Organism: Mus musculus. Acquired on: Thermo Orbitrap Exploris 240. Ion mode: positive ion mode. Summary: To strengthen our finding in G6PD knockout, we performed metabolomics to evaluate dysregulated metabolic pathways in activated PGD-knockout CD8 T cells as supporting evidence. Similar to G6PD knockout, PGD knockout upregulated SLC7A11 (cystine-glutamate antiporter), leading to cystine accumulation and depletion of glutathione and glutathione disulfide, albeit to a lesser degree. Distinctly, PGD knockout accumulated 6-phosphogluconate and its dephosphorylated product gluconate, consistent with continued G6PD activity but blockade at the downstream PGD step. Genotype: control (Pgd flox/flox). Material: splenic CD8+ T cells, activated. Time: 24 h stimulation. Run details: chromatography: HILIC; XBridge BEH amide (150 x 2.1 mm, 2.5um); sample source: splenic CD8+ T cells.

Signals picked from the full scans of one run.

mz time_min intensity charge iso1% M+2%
404.025 13.73 8.4e4 - - -
165.051 13.73 8.2e4 - - -
303.047 13.73 8.1e4 - - -
184.045 13.73 7.7e4 - - -
227.659 13.73 6.8e4 - - -
136.061 13.73 6.7e4 - - -
691.061 13.73 6.3e4 - - -
158.996 13.73 5.8e4 - - -
351.158 13.73 5.7e4 - - -
289.980 13.73 5.5e4 - - -
725.925 13.73 5.1e4 - - -
553.061 13.73 4.6e4 - - -
265.980 13.73 4.5e4 - - -
287.941 13.73 4.5e4 - - -
140.994 13.73 4.1e4 - - -
678.969 13.73 3.9e4 - - -
202.155 13.73 3.5e4 - - -
261.037 13.75 4.6e5 1 8 18
767.056 13.75 3.8e5 1 23 43
133.086 13.75 3.1e5 - - -
674.073 13.75 2.9e5 1 31 45
278.063 13.75 1.9e5 - - -
525.030 13.75 1.8e5 - - -
589.994 13.75 1.6e5 1 30 11
158.012 13.75 1.5e5 - - -
212.149 13.75 1.3e5 - - -
703.957 13.75 9.6e4 - - -
570.999 13.75 8.5e4 1 37 -
865.033 13.75 8.0e4 - - -
237.979 13.75 7.0e4 - - -
142.035 13.75 7.0e4 - - -
227.657 13.75 6.8e4 - - -
171.055 13.75 6.5e4 - - -
222.001 13.75 5.1e4 - - -
207.005 13.75 4.7e4 - - -
677.053 13.75 4.6e4 - - -
175.985 13.75 4.5e4 - - -
340.019 13.75 4.4e4 - - -
280.070 13.75 4.2e4 - - -
338.076 13.75 4.2e4 - - -
290.082 13.77 6.3e5 1 5 -
322.993 13.77 6.2e5 1 7 24
341.003 13.77 5.7e5 1 8 26
272.071 13.77 4.2e5 - - -
228.111 13.77 2.8e5 - - -
225.016 13.77 2.4e5 - - -
599.979 13.77 1.9e5 - - -
444.032 13.77 1.9e5 1 24 -
523.972 13.77 1.8e5 1 37 16
127.039 13.77 1.1e5 - - -
582.953 13.77 9.6e4 - - -
196.073 13.77 9.5e4 - - -
206.138 13.77 9.0e4 - - -
227.022 13.77 5.1e4 - - -
362.985 13.77 4.7e4 - - -
604.922 13.77 4.7e4 - - -
399.075 13.77 4.7e4 - - -
304.175 13.77 4.4e4 - - -
423.111 13.77 4.3e4 - - -
136.105 13.77 4.2e4 - - -
152.128 13.79 4.9e5 1 6 -
186.052 13.79 2.3e5 - - -
506.958 13.79 1.8e5 1 30 14
234.087 13.79 1.4e5 - - -
291.130 13.79 1.2e5 - - -
506.945 13.79 9.2e4 1 42 -
360.150 13.79 8.8e4 - - -
192.039 13.79 7.7e4 - - -
581.969 13.79 5.8e4 - - -
468.122 13.79 5.1e4 - - -
505.001 13.79 3.9e4 - - -
371.014 13.79 3.5e4 - - -
325.092 13.81 1.0e5 - - -
280.964 13.81 6.7e4 - - -
505.961 13.81 5.8e4 - - -
505.974 13.81 5.1e4 - - -
147.022 13.81 3.6e4 - - -
481.976 13.81 3.5e4 - - -
550.217 13.81 3.4e4 - - -
227.114 13.84 4.3e5 - - -
178.024 13.84 4.1e4 - - -
523.998 13.87 6.0e5 1 27 12
229.118 13.87 1.2e5 - - -
195.128 13.87 4.1e4 - - -
164.008 13.89 7.0e4 - - -
120.966 13.89 4.2e4 - - -
213.123 13.95 1.7e5 - - -
425.044 13.97 1.2e5 - - -
257.179 13.97 8.8e4 - - -
193.143 13.97 5.4e4 - - -
207.159 13.97 4.9e4 - - -
136.105 13.97 4.1e4 - - -
240.990 13.97 3.7e4 - - -
125.000 13.99 3.3e5 - - -
227.658 13.99 2.9e5 - - -
199.180 13.99 1.2e5 - - -
339.108 13.99 8.6e4 - - -
239.128 13.99 6.3e4 - - -
199.169 13.99 6.2e4 - - -
191.164 13.99 5.6e4 - - -
266.105 13.99 4.4e4 - - -
668.042 13.99 3.9e4 - - -
520.209 13.99 3.4e4 - - -
185.071 14.01 5.5e5 - - -
134.117 14.01 3.4e5 1 10 16
487.098 14.01 2.3e5 - - -
353.124 14.01 1.5e5 - - -
310.176 14.01 1.4e5 1 24 -
226.122 14.01 8.5e4 - - -
241.184 14.01 8.0e4 - - -
317.148 14.01 7.7e4 - - -
550.205 14.01 7.4e4 - - -
585.076 14.01 7.2e4 - - -
180.159 14.01 7.1e4 - - -
228.037 14.01 7.0e4 - - -
150.128 14.01 6.9e4 - - -
610.184 14.01 6.6e4 - - -
162.076 14.01 5.5e4 - - -
420.332 14.01 5.4e4 - - -
609.021 14.01 5.2e4 - - -
286.661 14.01 5.2e4 - - -
141.139 14.01 5.2e4 - - -
563.093 14.01 4.7e4 - - -
197.127 14.01 4.6e4 - - -
549.120 14.01 4.5e4 - - -
634.744 14.01 4.0e4 - - -
465.116 14.01 4.0e4 - - -
183.150 14.01 4.0e4 - - -
169.122 14.01 3.8e4 - - -
308.185 14.01 3.7e4 - - -
133.101 14.01 3.6e4 - - -
242.126 14.03 4.4e5 1 9 -
284.207 14.03 4.2e5 1 14 -
389.121 14.03 2.6e5 - - -
451.143 14.03 2.5e5 - - -
304.098 14.03 2.3e5 - - -
272.138 14.03 2.1e5 1 19 45
263.050 14.03 2.1e5 1 28 -
469.153 14.03 1.8e5 - - -
212.149 14.03 1.7e5 - - -
328.233 14.03 1.1e5 1 16 -
219.899 14.03 7.8e4 - - -
507.072 14.03 7.4e4 - - -
237.196 14.03 7.0e4 - - -
691.069 14.03 6.0e4 - - -
529.054 14.03 5.8e4 - - -
297.588 14.03 5.3e4 - - -
625.739 14.03 5.0e4 - - -
287.086 14.03 4.9e4 - - -
151.111 14.03 4.8e4 - - -
372.227 14.03 4.7e4 - - -
178.159 14.03 4.6e4 - - -
509.080 14.03 4.3e4 - - -
287.222 14.03 4.0e4 - - -
212.069 14.03 3.7e4 - - -
257.127 14.03 3.5e4 - - -
210.196 14.03 3.5e4 - - -
202.078 14.06 6.1e5 - - -
184.065 14.06 5.3e5 - - -
184.082 14.06 4.0e5 - - -
184.085 14.06 1.8e5 - - -
273.122 14.06 1.3e5 - - -
222.029 14.06 1.1e5 - - -
301.172 14.06 8.2e4 - - -
470.261 14.06 7.7e4 - - -
364.064 14.06 7.4e4 - - -
172.109 14.06 6.5e4 - - -
194.117 14.06 6.2e4 - - -
406.111 14.06 5.6e4 - - -
231.091 14.06 5.3e4 - - -
288.084 14.06 4.8e4 - - -
587.039 14.06 4.5e4 - - -
304.162 14.06 3.8e4 - - -
364.142 14.06 3.7e4 - - -
487.073 14.06 3.5e4 - - -
227.661 14.08 3.0e5 - - -
366.053 14.08 2.0e5 - - -
304.032 14.08 2.0e5 - - -
235.634 14.08 1.9e5 - - -
287.091 14.08 1.2e5 1 21 -
326.014 14.08 8.4e4 - - -
264.134 14.08 6.6e4 - - -
152.100 14.08 6.3e4 - - -
372.124 14.08 5.8e4 - - -
275.117 14.08 5.6e4 - - -
344.195 14.08 5.4e4 - - -
888.246 14.08 5.2e4 - - -
345.179 14.08 4.8e4 - - -
274.154 14.08 4.4e4 - - -
276.101 14.08 4.2e4 - - -
186.124 14.08 4.0e4 - - -
478.283 14.08 3.5e4 - - -
302.165 14.10 2.0e5 - - -
196.154 14.10 1.8e5 1 9 -
342.017 14.10 1.4e5 - - -
382.075 14.10 7.5e4 - - -
349.001 14.10 7.0e4 - - -
388.035 14.10 6.6e4 - - -
273.130 14.10 5.8e4 - - -
371.243 14.10 5.6e4 - - -
